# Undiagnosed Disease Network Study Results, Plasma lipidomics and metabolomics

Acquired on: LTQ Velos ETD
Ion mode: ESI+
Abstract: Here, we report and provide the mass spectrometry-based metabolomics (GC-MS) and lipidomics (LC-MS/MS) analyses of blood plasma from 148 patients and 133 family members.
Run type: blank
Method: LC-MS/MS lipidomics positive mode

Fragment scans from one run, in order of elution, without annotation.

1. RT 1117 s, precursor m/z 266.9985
      m/e       int
  119.069        10
  121.101        17
  122.060        45
  129.073        27
  145.104       100
  147.866        13
  169.086        32
  183.092        20
  210.801        11
  212.013        11
  223.977        14
  224.979        69
  227.925        29
  231.131        10
  248.979        24
  262.964        14

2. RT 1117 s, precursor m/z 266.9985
      m/e       int
  122.061         5
  123.074        18
  129.000         9
  145.028         8
  153.070        11
  163.091        12
  168.999        54
  176.097        16
  176.936         7
  189.109         7
  206.989        10
  209.059        14
  211.107         9
  221.244        15
  231.194        15
  239.095        14
  249.055       100
  250.091        13

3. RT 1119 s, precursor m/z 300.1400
      m/e       int
  136.004         5
  137.020        10
  167.980        13
  177.120         6
  190.192         6
  198.856         4
  200.043         5
  205.160         3
  237.067         7
  241.036         4
  241.881         7
  254.189         3
  255.286        19
  256.280         7
  265.114         4
  268.146        10
  282.257        30
  283.212       100

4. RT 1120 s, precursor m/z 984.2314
      m/e       int
  281.121        21
  354.921        28
  429.064        41
  489.060        19
  563.141        16
  579.082        19
  637.135        14
  710.895        52
  727.090        24
  899.223        40
  921.481        21
  923.944        18
  932.896        14
  947.504        16
  948.411        40
  949.198       100
  965.880        29
  966.862        16

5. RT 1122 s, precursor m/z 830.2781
      m/e       int
  237.003        10
  276.989        23
  280.991        13
  340.907        13
  355.002        14
  371.083        10
  429.057        27
  445.018        10
  503.008        62
  607.134         7
  608.069        10
  725.104        12
  744.827         7
  771.217         7
  794.024        16
  795.103       100
  811.545         8
  812.470        16

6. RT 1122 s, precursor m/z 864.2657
      m/e       int
  116.065         7
  139.930         7
  149.044        10
  223.065        10
  237.079        81
  245.772         7
  267.000        17
  281.052        34
  285.009        30
  299.063        21
  335.776         7
  341.017        39
  355.070       100
  359.029        27
  372.741         7
  415.036         9
  429.088         9
  501.518         7

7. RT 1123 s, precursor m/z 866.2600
      m/e       int
  281.055        18
  355.012        79
  356.061        49
  357.028        61
  371.190        14
  373.128         7
  429.065        10
  430.068        10
  431.053        18
  445.145        12
  447.054        14
  504.138        13
  505.107        17
  578.127         8
  579.180        11
  815.186         9
  816.975       100
  831.087        39

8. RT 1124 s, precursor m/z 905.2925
      m/e       int
  341.360         8
  371.304         8
  441.355         9
  535.349         8
  547.379        11
  605.345         9
  635.323        14
  775.468         7
  800.713        13
  811.797         7
  819.891        20
  820.835         8
  842.820         8
  844.932        13
  868.952         9
  886.529        22
  887.560       100
  888.648        26

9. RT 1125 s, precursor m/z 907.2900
      m/e       int
  207.939        41
  320.098        32
  341.032        82
  375.186        36
  429.946        37
  498.365        77
  630.562        60
  687.721        66
  737.357        35
  753.498        33
  769.228        37
  777.718        51
  791.604        48
  821.549        42
  835.492        42
  871.054        74
  875.285        56
  889.750       100

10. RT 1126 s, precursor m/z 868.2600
      m/e       int
  281.001        11
  354.950        33
  356.089        29
  356.990        60
  357.980        26
  359.026        20
  371.330        14
  373.078        15
  430.965        15
  433.067        11
  447.115        16
  504.249        10
  505.091        12
  506.138        12
  507.141        17
  817.749        16
  819.008       100
  833.107        38

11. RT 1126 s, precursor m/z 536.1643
      m/e       int
  147.066        16
  149.045        52
  167.056         6
  221.084        15
  223.064        10
  225.043         4
  239.095         4
  281.051       100
  299.062        64
  326.966        14
  341.018        14
  344.976        19
  355.069         3
  359.029        11
  415.037        44

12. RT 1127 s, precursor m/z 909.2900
      m/e       int
  354.950        27
  371.111        26
  431.151        23
  505.140        38
  623.287        23
  748.680        29
  779.661        48
  811.134        31
  824.245        66
  833.545        35
  848.320        40
  849.509        64
  852.158        26
  857.220        27
  872.662        38
  880.522       100
  890.973        61
  891.864        66

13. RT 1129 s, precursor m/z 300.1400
      m/e       int
   98.031        13
   99.122        26
  128.061        12
  149.109        11
  159.071        11
  168.017        64
  195.188        18
  199.102        18
  205.101        15
  239.937        32
  245.740        15
  251.933        22
  254.239        15
  255.148        20
  255.939        24
  272.099        15
  282.179        71
  283.246       100

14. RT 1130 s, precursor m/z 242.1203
      m/e       int
   80.956        19
  121.035        12
  142.109         6
  154.012         9
  158.034        14
  164.088         7
  169.135        23
  173.050         6
  181.034         6
  182.091       100
  184.125        10
  200.084        14
  206.105        14
  206.921        15
  214.180        14
  215.061         6
  224.040        99
  225.212        38

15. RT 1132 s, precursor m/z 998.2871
      m/e       int
  267.046        10
  281.051        27
  295.105         4
  299.029         7
  325.056         6
  341.066        19
  355.072        57
  371.150        31
  429.094        83
  445.154        24
  502.161         7
  503.075        73
  519.193         5
  725.150         5
  741.244         4
  961.191         4
  962.022        10
  963.112       100

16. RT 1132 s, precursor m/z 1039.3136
      m/e       int
  431.081         6
  563.024        19
  596.275        37
  637.099        12
  683.645        13
  728.462         7
  767.669        87
  846.735        18
  880.622        21
  886.221         5
  925.697        41
  953.794        13
  955.029       100
  965.766        11
  986.880        32
 1004.715        28
 1009.129        22
 1021.607        54

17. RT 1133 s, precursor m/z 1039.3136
      m/e       int
  445.125        15
  529.419        18
  636.472        82
  673.228        22
  705.565        22
  751.713        30
  812.749        15
  816.090        13
  825.842        17
  853.130        20
  868.503        49
  895.888        17
  909.522        19
  950.596        13
  955.010        33
  992.108        11
  998.774        25
 1021.636       100

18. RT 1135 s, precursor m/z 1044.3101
      m/e       int
  371.292        56
  451.128        76
  463.432       100
  561.953        52
  580.336        29
  597.102        45
  600.047        57
  633.137        42
  683.281        36
  693.378        44
  774.794        35
  785.151        39
  897.112        44
  908.930        62
  947.098        90
  983.652        30
 1006.459        31
 1026.767        37

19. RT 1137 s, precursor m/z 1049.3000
      m/e       int
  308.219        38
  309.250        27
  310.313        27
  615.876        33
  645.312        25
  659.070        58
  679.208        31
  719.383        33
  761.379        68
  819.708        27
  927.800        26
  964.204        43
  972.219        31
  989.107        57
  989.887        38
 1028.259        63
 1031.237       100
 1033.095        29

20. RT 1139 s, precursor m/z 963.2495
      m/e       int
  266.944        16
  281.063        24
  341.039        25
  355.153        39
  429.168        50
  503.164        57
  707.416        16
  714.700        25
  805.860        13
  878.445        27
  879.121        20
  900.805        16
  919.332        17
  927.952        15
  928.792        20
  944.543        16
  945.652       100
  946.650        29

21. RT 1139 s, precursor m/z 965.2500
      m/e       int
  281.028        21
  284.079        15
  324.943        16
  354.914        22
  429.114        25
  430.068        28
  431.158        21
  503.170        18
  504.912        14
  797.045        16
  799.511        14
  831.838        22
  880.663        46
  928.463        23
  930.161        62
  946.642        27
  947.675       100
  948.619        33

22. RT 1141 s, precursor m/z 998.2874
      m/e       int
  266.937        12
  280.958        28
  285.055         7
  294.993         4
  299.093         5
  325.034         5
  341.023        20
  355.014        58
  359.054         8
  371.033        21
  428.972        93
  445.059        13
  501.991         6
  503.106        68
  651.101         4
  725.051         3
  960.900         4
  962.944       100

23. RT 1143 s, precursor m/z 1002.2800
      m/e       int
  280.995        21
  340.961        37
  343.055        35
  344.953        20
  355.120        35
  356.030        46
  356.983        57
  429.105        38
  429.990        23
  431.103        90
  432.001        28
  433.051        30
  505.095        20
  506.024        38
  507.111        30
  950.885        18
  966.055        49
  967.170       100

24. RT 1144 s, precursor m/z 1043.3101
      m/e       int
  333.155        71
  383.114        15
  559.399        60
  783.428        67
  809.916        30
  813.701        44
  855.295        21
  931.876        42
  985.381        44
 1025.908       100

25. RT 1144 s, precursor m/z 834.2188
      m/e       int
  149.045         8
  207.032         5
  223.064        29
  225.043        15
  266.999        15
  281.051        43
  285.010        25
  299.062        28
  341.017        31
  355.070       100
  359.028        19
  371.101         4
  415.036         3
  429.088         9

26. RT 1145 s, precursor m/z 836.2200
      m/e       int
  223.064        41
  225.044        24
  266.998        19
  281.051        52
  282.051        23
  283.048        18
  285.010        32
  287.007        14
  299.061        34
  301.059        16
  341.017        31
  342.018        13
  343.015        22
  355.070       100
  356.070        54
  357.067        85
  359.029        23
  361.025        14

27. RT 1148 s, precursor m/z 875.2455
      m/e       int
  337.203        18
  595.448        23
  601.603        24
  661.588        20
  685.616        19
  701.665        23
  705.556        27
  713.501        19
  745.426        38
  790.129        79
  790.966        23
  796.636        24
  815.279        63
  816.014        35
  816.912        43
  828.419        19
  856.640        78
  857.673       100

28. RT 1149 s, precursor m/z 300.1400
      m/e       int
  123.038        37
  157.110        17
  167.965        15
  211.204        18
  226.192         9
  236.141        17
  240.216        36
  242.263        11
  244.053        17
  245.200        36
  259.144        15
  264.121        23
  265.113        14
  268.135        10
  272.292        18
  281.174         7
  282.260        83
  283.252       100

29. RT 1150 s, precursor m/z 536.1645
      m/e       int
  147.066        15
  149.045        46
  167.055         5
  221.084        15
  223.064        11
  225.043         3
  239.095         4
  281.051       100
  299.062        67
  326.966        13
  341.018        17
  344.976        16
  359.029        11
  415.037        54
  503.108         4

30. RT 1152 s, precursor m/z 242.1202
      m/e       int
  113.147         5
  142.160         6
  154.055         7
  157.088         6
  168.123        17
  169.033        10
  181.186        13
  182.015        56
  183.027        22
  184.142        18
  196.140        25
  197.186         5
  200.051        23
  206.173        15
  210.153         5
  214.056        14
  224.146       100
  225.127        36
